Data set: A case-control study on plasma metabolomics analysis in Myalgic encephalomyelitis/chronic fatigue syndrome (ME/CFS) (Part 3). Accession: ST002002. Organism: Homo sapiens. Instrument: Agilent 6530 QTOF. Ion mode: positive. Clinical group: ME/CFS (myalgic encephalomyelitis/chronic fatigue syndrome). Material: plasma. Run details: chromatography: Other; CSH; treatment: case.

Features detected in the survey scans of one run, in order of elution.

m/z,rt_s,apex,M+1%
175.216,753,2.3e3,-
150.027,754,4.6e3,-
242.120,754,2.7e3,-
269.251,754,3.2e3,-
283.262,754,2.8e3,-
160.085,754,2.7e3,-
159.028,754,2.5e3,-
281.164,755,5.1e3,-
126.110,755,2.5e3,-
752.559,755,3.2e3,-
338.230,755,2.5e3,-
578.941,756,3.6e3,-
229.108,756,3.3e3,-
544.925,756,2.7e3,-
303.303,756,2.5e3,-
146.068,756,2.4e3,-
535.911,757,6.7e3,49
406.254,757,3.2e3,-
450.361,757,2.8e3,-
592.956,757,7.7e3,51
195.121,757,3.4e3,-
696.653,757,2.7e3,-
209.236,757,2.6e3,-
419.306,757,2.4e3,-
548.925,758,5.2e3,-
508.864,758,4.9e3,-
408.155,758,4.0e3,-
473.371,758,3.4e3,-
390.288,758,3.0e3,-
346.302,758,2.5e3,-
182.141,758,2.3e3,-
134.099,758,6.6e3,-
153.138,758,5.9e3,-
263.269,758,3.3e3,-
198.862,758,2.5e3,-
506.417,759,7.3e3,-
249.252,759,5.9e3,-
235.235,759,5.1e3,-
545.931,759,4.6e3,-
486.365,759,4.3e3,-
522.594,759,3.1e3,-
537.908,759,2.4e3,-
266.237,759,2.3e3,-
388.256,759,6.3e3,-
150.093,759,6.1e3,-
205.190,759,3.5e3,-
261.132,759,2.5e3,-
178.121,760,7.3e3,-
317.116,760,4.8e3,-
217.105,760,4.3e3,-
216.923,760,4.2e3,-
158.964,760,2.3e3,-
258.102,760,8.3e3,-
138.126,760,7.8e3,-
302.141,760,4.2e3,-
140.071,760,3.9e3,-
539.905,760,2.9e3,-
154.122,760,2.3e3,-
302.147,761,3.9e3,-
411.181,761,3.8e3,-
189.059,761,2.7e3,-
246.242,761,2.5e3,-
196.140,762,2.6e3,-
338.092,762,9.5e3,-
191.127,763,2.5e3,-
224.129,763,4.4e3,-
352.108,764,3.9e3,-
219.204,764,2.4e3,-
352.246,765,2.5e3,-
467.241,765,2.4e3,-
146.153,765,4.2e3,-
218.123,766,3.9e3,-
196.136,766,2.4e3,-
197.174,766,3.2e3,-
300.287,767,6.3e3,-
125.098,767,7.6e3,-
283.261,767,4.0e3,-
350.297,767,2.7e3,-
368.421,767,2.4e3,-
152.047,767,2.3e3,-
120.091,768,2.4e3,-
550.627,768,3.4e3,-
222.114,768,2.4e3,-
411.190,768,2.2e3,-
256.171,769,2.8e3,-
144.984,770,5.2e3,-
272.261,770,3.3e3,-
146.068,770,2.5e3,-
151.095,771,5.0e3,-
165.112,771,4.7e3,-
126.102,771,2.6e3,-
301.146,771,4.1e3,-
136.070,771,2.7e3,-
272.148,771,2.4e3,-
239.149,772,5.6e3,-
130.102,772,4.1e3,-
246.241,772,2.8e3,-
217.105,772,3.0e3,-
748.037,773,2.4e3,-
189.054,773,2.3e3,-
133.143,773,2.3e3,-
151.098,774,4.0e3,-
159.029,774,2.6e3,-
189.110,774,2.3e3,-
214.093,775,4.6e3,-
146.980,775,3.5e3,-
256.173,776,3.0e3,-
383.330,776,2.7e3,-
237.164,776,2.5e3,-
208.120,776,2.4e3,-
200.076,777,5.0e3,-
151.095,777,4.3e3,-
241.217,777,3.9e3,-
228.103,778,3.6e3,-
140.078,779,3.1e3,-
167.099,779,2.2e3,-
150.104,779,2.5e3,-
228.202,779,2.3e3,-
338.091,780,5.0e3,-
214.191,780,2.4e3,-
153.131,780,2.4e3,-
383.324,780,2.4e3,-
214.090,780,4.4e3,-
440.215,781,2.9e3,-
138.125,781,5.4e3,-
135.082,781,4.6e3,-
276.198,781,2.8e3,-
222.114,782,3.0e3,-
224.128,782,2.9e3,-
256.173,782,2.3e3,-
255.230,783,3.3e3,-
146.153,783,2.7e3,-
253.235,783,2.4e3,-
246.239,783,2.4e3,-
150.100,785,2.6e3,-
237.167,785,2.5e3,-
140.073,785,2.5e3,-
125.095,786,8.0e3,-
350.302,786,2.9e3,-
168.116,786,2.7e3,-
139.123,787,4.0e3,-
246.243,787,2.6e3,-
120.093,787,2.3e3,-
214.089,787,4.9e3,-
139.119,787,4.4e3,-
218.122,788,3.5e3,-
136.068,788,3.4e3,-
283.263,788,2.7e3,-
300.287,788,6.6e3,27
280.161,788,3.5e3,-
255.232,788,3.4e3,-
130.100,788,2.9e3,-
167.012,789,8.1e3,-
276.194,789,3.0e3,-
383.330,789,2.7e3,-
426.200,789,3.7e3,-
168.118,789,2.4e3,-
241.220,790,4.2e3,-
178.119,790,5.8e3,-
380.276,790,3.2e3,-
144.113,790,2.5e3,-
146.154,791,2.4e3,-
139.123,792,3.5e3,-
783.495,792,2.6e3,-
145.084,792,2.5e3,-
125.087,792,5.8e3,-
255.228,792,4.0e3,-
165.112,793,5.1e3,-
272.260,793,4.5e3,-
237.172,794,3.2e3,-
275.277,794,4.1e3,-
217.111,794,2.9e3,-
253.238,794,2.5e3,-
196.130,794,2.4e3,-
242.120,795,6.2e3,-
126.087,795,2.4e3,-
125.087,796,6.8e3,-
380.281,796,2.9e3,-
565.940,796,2.7e3,-
135.084,797,3.4e3,-
133.140,797,2.9e3,-
178.122,798,5.4e3,-
350.250,798,3.5e3,-
218.123,798,3.2e3,-
228.104,799,4.5e3,-
283.262,799,3.6e3,-
241.219,799,3.5e3,-
276.198,799,2.8e3,-
228.204,799,2.4e3,-
300.285,799,5.6e3,-
138.125,800,5.4e3,-
136.071,800,3.1e3,-
224.128,800,2.6e3,-
231.141,800,2.4e3,-
549.927,801,3.4e3,40
695.151,801,3.5e3,-
173.916,801,3.1e3,-
301.141,802,4.6e3,-
125.092,802,7.1e3,-
246.240,802,3.2e3,-
383.330,802,2.6e3,-
140.073,803,3.0e3,-
453.226,803,2.6e3,-
242.119,803,6.0e3,-
218.127,803,2.6e3,-
144.172,804,2.7e3,-
136.070,806,3.6e3,-
663.454,806,2.4e3,-
380.282,806,2.9e3,-
218.122,806,2.9e3,-
189.057,806,2.2e3,-
125.085,807,6.2e3,-
196.127,807,2.8e3,-
241.219,808,3.6e3,-
255.229,808,3.4e3,-
212.193,808,3.4e3,-
217.109,808,2.6e3,-
226.211,808,3.7e3,-
120.094,808,2.3e3,-
135.082,809,3.7e3,-
246.239,809,2.9e3,-
308.207,809,2.8e3,-
302.144,809,2.5e3,-
270.023,809,2.3e3,-
242.122,809,5.2e3,-
133.141,809,2.3e3,-
228.104,810,5.2e3,-
419.316,810,4.5e3,-
139.122,810,3.8e3,-
144.175,810,3.2e3,-
168.118,810,2.7e3,-
256.171,810,2.5e3,-
239.148,810,5.8e3,-
130.101,810,3.8e3,-
173.077,810,2.8e3,-
272.258,811,3.5e3,-
283.256,811,2.5e3,-
125.090,812,7.2e3,-
263.081,812,5.9e3,-
332.331,812,3.5e3,-
131.082,813,2.6e3,-
380.277,814,3.5e3,-
120.091,814,2.5e3,-
255.230,815,3.3e3,-
308.210,815,2.2e3,-
350.302,816,3.7e3,-
146.069,816,2.4e3,-
783.497,816,2.4e3,47
272.263,817,2.6e3,-
308.207,817,2.5e3,-
241.221,818,3.8e3,-
222.116,818,3.3e3,-
324.199,818,2.5e3,-
380.281,818,3.9e3,-
136.068,819,3.5e3,-
275.275,820,6.2e3,-
168.113,820,2.3e3,-
283.262,820,3.2e3,-
255.229,821,4.4e3,-
228.108,821,4.1e3,-
167.105,822,3.1e3,-
133.140,822,2.5e3,-
147.055,822,2.2e3,-
150.105,823,2.9e3,-
200.074,823,6.0e3,-
255.233,824,3.0e3,-
224.131,824,2.7e3,-
152.051,825,3.8e3,-
237.172,825,3.3e3,-
214.090,825,4.6e3,-
218.123,825,3.2e3,-
130.104,826,3.0e3,-
167.097,827,3.2e3,-
561.947,827,2.2e3,-
173.079,828,2.7e3,-
217.106,828,2.7e3,-
200.076,829,5.1e3,-
157.113,829,2.3e3,-
270.021,830,3.1e3,-
253.234,830,2.4e3,-
308.208,830,2.5e3,-
255.233,831,3.2e3,-
125.093,831,6.1e3,-
167.015,831,4.2e3,-
255.229,832,3.1e3,-
272.264,832,2.8e3,-
239.147,833,5.2e3,-
226.210,833,3.6e3,-
159.027,833,2.4e3,-
338.090,833,2.2e3,-
324.199,833,2.2e3,-
218.120,834,2.4e3,-
136.071,835,3.0e3,-
167.093,835,2.6e3,-
140.078,836,3.3e3,-
218.125,837,2.9e3,-
